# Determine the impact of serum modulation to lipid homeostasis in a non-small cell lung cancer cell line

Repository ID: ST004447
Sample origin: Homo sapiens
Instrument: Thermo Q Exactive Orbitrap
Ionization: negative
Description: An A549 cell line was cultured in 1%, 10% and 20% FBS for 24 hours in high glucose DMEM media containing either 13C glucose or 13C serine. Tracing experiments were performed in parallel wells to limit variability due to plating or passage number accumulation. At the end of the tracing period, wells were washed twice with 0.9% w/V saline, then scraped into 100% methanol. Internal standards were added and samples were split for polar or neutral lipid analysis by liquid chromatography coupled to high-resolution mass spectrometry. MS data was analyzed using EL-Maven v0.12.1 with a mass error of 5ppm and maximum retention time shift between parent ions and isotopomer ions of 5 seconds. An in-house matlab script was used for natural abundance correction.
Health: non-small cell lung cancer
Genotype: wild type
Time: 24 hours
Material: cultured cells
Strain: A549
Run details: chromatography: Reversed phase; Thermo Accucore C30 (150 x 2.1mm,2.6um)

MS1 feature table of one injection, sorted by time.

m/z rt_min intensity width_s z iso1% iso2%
949.164 0.10 1.0e5 36 - - -
917.057 0.19 7.9e4 30 - - -
983.070 0.21 7.4e4 31 - - -
1045.085 0.21 6.7e4 31 - - -
1111.098 0.23 6.2e4 30 - - -
791.027 0.23 5.1e4 30 - - -
789.030 0.24 4.5e4 31 - - -
1047.083 0.26 7.3e4 31 - - -
981.072 0.26 7.3e4 31 1 32 -
853.044 0.26 6.9e4 31 - - -
1109.099 0.26 6.0e4 32 - - -
919.055 0.27 7.7e4 31 - - -
1175.111 0.27 5.2e4 31 - - -
855.041 0.28 7.2e4 31 - - -
221.843 1.58 5.6e4 59 - - -
219.846 1.59 8.6e4 56 - - -
255.822 1.59 4.8e4 40 - - -
257.819 1.60 5.6e4 38 - - -
753.103 1.67 1.4e5 10 - - -
689.089 1.67 8.2e4 10 - - -
511.096 1.68 2.5e5 14 1 17 -
945.144 1.68 2.5e5 8 1 40 -
881.130 1.68 2.1e5 9 1 49 -
720.127 1.68 9.3e4 11 - - -
447.083 1.68 7.5e4 20 - - -
1009.157 1.69 2.4e5 8 1 45 -
1073.171 1.69 2.1e5 8 1 53 -
1137.185 1.69 1.9e5 8 - - -
817.116 1.69 1.9e5 9 1 32 -
729.121 1.69 1.8e5 12 1 29 -
1141.201 1.69 1.5e5 6 - - -
426.968 1.69 8.0e4 10 - - -
632.132 1.69 6.0e4 13 - - -
1144.150 1.69 5.3e4 12 - - -
487.115 1.70 2.3e5 11 - - -
949.162 1.70 2.2e5 7 1 39 35
1013.173 1.70 2.1e5 7 - - -
1077.188 1.70 1.7e5 6 1 32 44
1046.205 1.70 1.2e5 10 2 74 -
848.155 1.70 1.1e5 8 - - -
784.141 1.70 9.7e4 8 - - -
665.107 1.70 9.0e4 11 - - -
656.113 1.70 6.3e4 12 - - -
694.111 1.70 5.7e4 8 - - -
525.112 1.70 5.1e4 9 - - -
971.124 1.70 4.9e4 15 - - -
501.067 1.70 4.8e4 8 - - -
754.106 1.70 4.8e4 10 - - -
907.110 1.70 4.6e4 17 - - -
872.200 1.71 1.8e5 12 1 30 -
569.135 1.71 1.4e5 9 - - -
976.182 1.71 1.1e5 8 1 33 -
1080.228 1.71 9.6e4 12 - - -
912.168 1.71 9.5e4 10 1 34 -
1040.196 1.71 9.2e4 9 1 39 -
1015.174 1.71 8.5e4 6 - - -
441.109 1.71 8.1e4 10 - - -
633.149 1.71 7.9e4 9 - - -
609.112 1.71 7.8e4 10 - - -
601.125 1.71 7.6e4 14 - - -
589.125 1.71 7.0e4 9 - - -
918.179 1.71 6.4e4 6 2 55 -
423.102 1.71 6.3e4 19 - - -
950.688 1.71 5.6e4 9 - - -
737.198 1.71 5.5e4 15 - - -
1057.205 1.71 5.3e4 12 - - -
1080.136 1.71 5.3e4 11 - - -
1054.211 1.71 5.3e4 12 - - -
909.193 1.71 4.9e4 9 - - -
555.119 1.71 4.6e4 13 - - -
907.147 1.71 4.4e4 14 - - -
953.201 1.71 4.4e4 5 - - -
793.135 1.72 2.4e5 12 1 34 -
896.181 1.72 1.7e5 8 - - -
621.112 1.72 1.6e5 12 - - -
824.173 1.72 1.3e5 9 1 28 -
1016.214 1.72 1.2e5 12 - - -
505.122 1.72 1.1e5 11 1 26 -
1117.222 1.72 1.1e5 9 - - -
673.126 1.72 9.8e4 12 - - -
1104.209 1.72 9.0e4 7 1 36 -
801.152 1.72 8.9e4 12 - - -
729.153 1.72 8.4e4 15 - - -
1168.222 1.72 7.6e4 8 1 48 -
696.146 1.72 7.4e4 16 - - -
952.109 1.72 6.8e4 8 - - -
929.178 1.72 6.6e4 14 - - -
653.139 1.72 6.1e4 11 - - -
781.166 1.72 5.9e4 8 - - -
717.152 1.72 5.8e4 9 - - -
845.180 1.72 5.6e4 8 - - -
687.141 1.72 5.6e4 13 - - -
1143.200 1.72 5.6e4 7 - - -
1035.138 1.72 5.3e4 13 - - -
971.161 1.72 4.7e4 12 - - -
888.095 1.72 4.5e4 9 - - -
1182.239 1.72 4.5e4 14 - - -
557.099 1.73 1.4e5 11 - - -
1138.185 1.73 1.0e5 6 - - -
760.160 1.73 9.8e4 15 - - -
982.192 1.73 9.7e4 7 2 70 -
1174.735 1.73 8.3e4 6 - - -
1144.241 1.73 7.8e4 13 - - -
865.166 1.73 7.5e4 13 - - -
828.172 1.73 7.3e4 15 - - -
697.163 1.73 5.7e4 9 - - -
617.158 1.73 5.5e4 9 - - -
681.172 1.73 5.4e4 11 - - -
813.154 1.73 5.0e4 12 - - -
693.171 1.73 4.9e4 12 - - -
1016.122 1.73 4.7e4 12 - - -
1197.201 1.73 4.4e4 16 - - -
1193.277 1.73 4.3e4 11 - - -
936.213 1.74 1.6e5 13 - - -
685.126 1.74 1.5e5 13 - - -
888.187 1.74 1.2e5 11 - - -
571.114 1.74 1.1e5 12 - - -
952.201 1.74 1.1e5 12 - - -
719.150 1.74 1.0e5 13 - - -
1078.715 1.74 8.1e4 8 - - -
1142.728 1.74 7.5e4 10 - - -
1014.701 1.74 7.0e4 8 - - -
549.112 1.74 6.5e4 10 - - -
681.150 1.74 6.1e4 14 - - -
745.185 1.74 5.8e4 11 - - -
1014.178 1.74 5.6e4 7 - - -
613.126 1.74 5.3e4 14 - - -
1035.174 1.74 5.1e4 11 - - -
623.128 1.74 5.1e4 11 - - -
537.112 1.74 4.6e4 13 - - -
1163.200 1.74 4.6e4 11 - - -
587.146 1.75 2.1e5 15 - - -
699.142 1.75 2.1e5 16 - - -
891.183 1.75 2.1e5 16 - - -
974.111 1.75 2.0e5 18 - - -
635.128 1.75 1.7e5 15 - - -
767.177 1.75 1.6e5 14 - - -
910.097 1.75 1.6e5 17 1 37 -
1178.219 1.75 1.5e5 12 1 39 -
1078.214 1.75 1.4e5 14 - - -
801.085 1.75 1.2e5 17 - - -
1128.254 1.75 1.2e5 12 1 43 -
590.120 1.75 1.2e5 19 - - -
1110.219 1.75 1.1e5 6 2 71 -
749.141 1.75 1.0e5 11 - - -
737.139 1.75 1.0e5 13 - - -
950.187 1.75 9.9e4 33 - - -
665.139 1.75 9.5e4 12 - - -
846.084 1.75 9.5e4 19 - - -
1103.141 1.75 9.4e4 17 - - -
793.166 1.75 9.3e4 13 - - -
1049.222 1.75 7.7e4 12 - - -
985.208 1.75 7.6e4 11 - - -
993.192 1.75 5.9e4 14 - - -
877.157 1.75 5.8e4 16 - - -
1017.216 1.75 5.0e4 11 - - -
1197.229 1.75 4.8e4 13 - - -
1099.152 1.75 4.7e4 14 - - -
507.101 1.75 4.7e4 14 - - -
1055.203 1.75 4.3e4 9 - - -
827.169 1.76 2.4e5 15 - - -
1038.124 1.76 2.3e5 15 1 40 -
929.112 1.76 2.1e5 17 1 44 -
865.099 1.76 1.9e5 16 1 40 -
1166.152 1.76 1.8e5 17 - - -
1019.210 1.76 1.7e5 15 - - -
971.228 1.76 1.6e5 15 - - -
959.219 1.76 1.3e5 15 - - -
1192.267 1.76 1.3e5 11 - - -
1174.232 1.76 8.0e4 6 - - -
1005.185 1.76 7.4e4 15 - - -
673.185 1.76 5.6e4 12 - - -
1010.185 1.76 5.5e4 22 - - -
1036.244 1.76 5.2e4 14 - - -
1194.751 1.76 4.8e4 4 - - -
1177.249 1.76 4.8e4 10 - - -
813.142 1.76 4.4e4 14 - - -
843.201 1.77 2.3e5 15 1 33 -
895.205 1.77 1.5e5 14 - - -
1147.237 1.77 1.3e5 15 1 48 63
1142.228 1.77 1.2e5 11 1 35 -
265.148 1.77 1.1e5 26 - - -
523.132 1.77 1.0e5 14 - - -
445.104 1.77 7.6e4 13 - - -
1186.169 1.77 7.5e4 15 - - -
617.137 1.77 6.2e4 12 - - -
1133.188 1.77 5.8e4 14 1 50 -
779.156 1.77 5.4e4 20 - - -
1099.187 1.77 5.2e4 9 - - -
993.252 1.77 4.5e4 14 - - -
937.226 1.77 4.3e4 12 - - -
297.153 1.78 2.2e5 28 - - -
993.126 1.78 2.0e5 16 1 42 -
1057.139 1.78 1.9e5 17 1 49 -
1083.224 1.78 1.4e5 17 - - -
1014.201 1.78 1.2e5 29 - - -
857.181 1.78 9.1e4 14 - - -
941.172 1.78 7.6e4 14 - - -
730.192 1.78 7.3e4 16 - - -
858.220 1.78 7.1e4 15 - - -
743.204 1.78 6.1e4 15 - - -
1133.217 1.78 6.1e4 14 - - -
801.212 1.78 5.9e4 10 - - -
877.135 1.78 5.4e4 15 - - -
802.087 1.78 4.8e4 15 - - -
929.239 1.78 4.7e4 14 - - -
1102.138 1.79 2.0e5 17 - - -
907.214 1.79 1.9e5 17 1 38 -
1121.153 1.79 1.8e5 17 1 43 -
975.207 1.79 1.7e5 15 - - -
817.141 1.79 1.1e5 30 - - -
1099.256 1.79 1.1e5 15 1 40 -
312.172 1.79 9.5e4 34 - - -
921.194 1.79 7.6e4 14 - - -
794.206 1.79 7.5e4 17 - - -
1069.174 1.79 6.8e4 14 - - -
1005.161 1.79 6.3e4 14 - - -
865.225 1.79 6.0e4 13 - - -
700.145 1.79 5.2e4 14 - - -
1066.222 1.79 5.0e4 8 - - -
1194.247 1.79 4.9e4 6 - - -
665.175 1.80 2.6e5 17 1 25 -
763.156 1.80 2.3e5 16 1 30 -
955.197 1.80 1.8e5 15 1 41 -
1137.211 1.80 1.8e5 16 1 26 -
1185.167 1.80 1.5e5 18 - - -
1023.233 1.80 1.3e5 15 - - -
339.200 1.80 1.2e5 121 1 25 -
1167.154 1.80 9.0e4 18 1 32 -
1163.269 1.80 8.5e4 17 - - -
1177.283 1.80 8.0e4 16 - - -
892.186 1.80 6.6e4 15 - - -
809.178 1.80 4.7e4 15 - - -
981.705 1.80 4.5e4 7 - - -
857.217 1.81 2.0e5 17 - - -
1073.197 1.81 1.9e5 16 1 26 -
207.139 1.81 9.8e4 20 - - -
971.197 1.81 8.9e4 20 - - -
975.114 1.81 7.9e4 18 - - -
1084.228 1.81 7.6e4 15 - - -
1069.201 1.81 6.6e4 15 - - -
745.163 1.81 6.0e4 12 - - -
588.149 1.81 5.5e4 14 - - -
1113.237 1.81 4.7e4 17 - - -
1036.210 1.81 4.4e4 18 - - -
1173.746 1.82 1.0e5 17 - - -
737.071 1.82 6.1e4 18 - - -
602.165 1.82 5.0e4 15 - - -
985.244 1.83 1.4e5 16 1 36 -
1035.242 1.83 1.2e5 17 - - -
1045.217 1.83 8.5e4 17 2 79 -
729.189 1.84 2.6e5 16 - - -
793.203 1.84 2.4e5 17 - - -
921.230 1.84 1.9e5 16 1 34 -
1109.231 1.84 1.2e5 19 - - -
1035.210 1.84 9.4e4 17 - - -
1099.224 1.84 8.6e4 20 1 54 -
1077.726 1.84 7.4e4 17 - - -
941.149 1.84 6.1e4 15 - - -
972.231 1.84 5.6e4 14 - - -
981.204 1.84 5.2e4 17 - - -
1086.212 1.84 4.6e4 14 - - -
601.162 1.85 2.0e5 17 - - -
1049.256 1.85 1.2e5 14 1 38 -
1149.224 1.85 7.8e4 6 - - -
1020.214 1.85 6.9e4 16 - - -
679.191 1.85 5.8e4 19 - - -
1013.712 1.85 4.7e4 15 - - -
807.218 1.85 4.5e4 21 - - -
615.177 1.85 4.5e4 21 - - -
1173.244 1.86 1.2e5 17 - - -
843.170 1.86 7.5e4 19 - - -
537.148 1.87 9.3e4 17 - - -
1109.733 1.87 8.1e4 20 - - -
1113.270 1.88 8.9e4 17 1 44 -
907.182 1.88 7.7e4 21 - - -
1163.238 1.89 8.0e4 17 - - -
1141.739 1.90 9.0e4 20 - - -
305.936 1.96 4.8e4 7 - - -
221.842 1.97 2.2e5 7 - - -
297.869 1.97 1.9e5 6 - - -
299.866 1.97 1.7e5 7 - - -
261.892 1.97 1.4e5 7 - - -
339.916 1.97 1.4e5 6 - - -
341.913 1.97 1.2e5 7 - - -
259.816 1.97 1.1e5 7 - - -
263.889 1.97 8.4e4 7 - - -
301.863 1.97 5.2e4 7 - - -
303.939 1.97 5.0e4 8 - - -
343.910 1.97 4.8e4 7 - - -
205.840 1.98 1.9e5 10 - - -
345.918 1.99 1.0e5 10 - - -
309.941 2.00 2.0e5 10 - - -
311.938 2.00 1.2e5 10 - - -
347.915 2.00 8.9e4 10 - - -
209.834 2.00 7.2e4 10 - - -
215.868 2.00 4.7e4 10 - - -
207.837 2.01 2.2e5 10 - - -
201.802 2.01 1.1e5 8 - - -
753.127 2.01 6.6e4 34 - - -
886.172 2.02 9.3e4 33 - - -
695.105 2.03 1.0e5 21 - - -
833.173 2.03 7.6e4 21 1 33 -
758.126 2.05 7.2e4 19 - - -
216.899 2.05 7.1e4 7 - - -
1013.175 2.05 6.9e4 20 - - -
1025.215 2.05 6.2e4 21 1 43 -
565.081 2.06 2.3e5 21 - - -
925.182 2.06 1.8e5 22 1 31 34
501.068 2.06 1.2e5 25 - - -
897.187 2.06 7.0e4 33 1 34 -
769.160 2.06 6.9e4 23 1 30 30
961.201 2.06 6.8e4 34 1 35 -
268.801 2.06 6.7e4 16 - - -
862.172 2.06 6.5e4 21 - - -
689.114 2.06 4.8e4 24 - - -
631.092 2.07 8.4e4 23 - - -
735.138 2.07 7.8e4 21 - - -
719.163 2.07 6.9e4 18 1 36 -
567.078 2.07 6.7e4 21 - - -
1089.228 2.07 5.2e4 33 1 42 -
501.085 2.07 4.5e4 17 - - -
1013.198 2.08 2.2e5 21 - - -
628.119 2.08 1.9e5 23 - - -
1053.210 2.08 1.3e5 17 - - -
705.145 2.08 7.1e4 23 - - -
543.096 2.08 4.5e4 23 - - -
270.798 2.08 4.4e4 15 - - -
799.151 2.09 7.8e4 19 1 33 -
783.176 2.09 7.6e4 20 1 30 -
734.144 2.09 5.8e4 20 - - -
989.196 2.10 1.4e5 23 1 37 32
1181.237 2.10 9.2e4 21 - - -
655.148 2.10 7.0e4 19 - - -
566.085 2.10 4.4e4 20 - - -
605.113 2.11 2.2e5 19 1 20 -
248.072 2.11 1.3e5 18 - - -
245.103 2.11 9.0e4 21 - - -
477.086 2.11 5.6e4 21 - - -
630.099 2.11 5.2e4 21 - - -
259.082 2.11 5.1e4 22 - - -
733.141 2.12 2.4e5 19 - - -
669.127 2.12 2.4e5 20 1 28 38
797.155 2.12 2.3e5 21 1 27 -
861.169 2.12 1.9e5 21 - - -
758.144 2.12 8.7e4 22 - - -
641.131 2.12 5.6e4 22 - - -
1077.189 2.12 4.9e4 23 - - -
225.066 2.14 1.9e5 20 - - -
499.089 2.14 1.3e5 22 - - -
220.050 2.14 1.2e5 19 - - -
863.165 2.14 6.9e4 18 - - -
630.116 2.14 5.8e4 21 - - -
1118.227 2.14 4.7e4 22 - - -
337.106 2.14 4.6e4 19 - - -
305.111 2.14 4.5e4 25 - - -
255.088 2.15 5.2e4 19 - - -
541.099 2.17 1.5e5 18 1 17 -
607.110 2.17 6.8e4 22 - - -
266.102 2.17 6.3e4 19 - - -
323.091 2.18 1.2e5 18 - - -
331.140 2.18 5.8e4 25 - - -
379.117 2.18 5.6e4 16 - - -
233.097 2.18 5.3e4 28 - - -
229.108 2.18 5.2e4 23 - - -
299.069 2.18 4.9e4 20 - - -
748.196 2.18 4.3e4 19 - - -
273.135 2.19 1.2e5 23 - - -
213.049 2.19 1.2e5 21 - - -
359.172 2.19 8.0e4 25 - - -
248.054 2.19 6.3e4 21 - - -
231.087 2.19 5.8e4 22 - - -
395.148 2.19 4.8e4 19 - - -
329.124 2.19 4.7e4 23 - - -
347.171 2.19 4.5e4 29 - - -
409.164 2.20 8.3e4 19 - - -
245.090 2.20 7.1e4 21 - - -
349.143 2.20 5.9e4 20 - - -
381.133 2.20 5.6e4 20 - - -
379.153 2.20 4.9e4 19 - - -
317.124 2.21 1.1e5 22 - - -
257.103 2.21 7.3e4 25 - - -
313.166 2.21 7.3e4 26 - - -
421.164 2.21 6.7e4 19 - - -
373.187 2.21 6.6e4 28 - - -
363.122 2.21 5.9e4 19 - - -
343.176 2.21 5.6e4 25 - - -
283.119 2.21 5.5e4 22 - - -
341.161 2.21 5.3e4 24 - - -
203.021 2.21 4.9e4 17 - - -
258.075 2.21 4.9e4 21 - - -
365.137 2.22 1.3e5 18 1 21 -
287.114 2.22 1.3e5 23 - - -
307.096 2.22 1.2e5 19 - - -
315.145 2.22 8.3e4 25 - - -
351.122 2.22 6.6e4 20 - - -
273.098 2.22 6.0e4 21 - - -
248.961 2.22 6.0e4 22 - - -
467.206 2.22 5.7e4 21 - - -
232.059 2.22 4.6e4 19 - - -
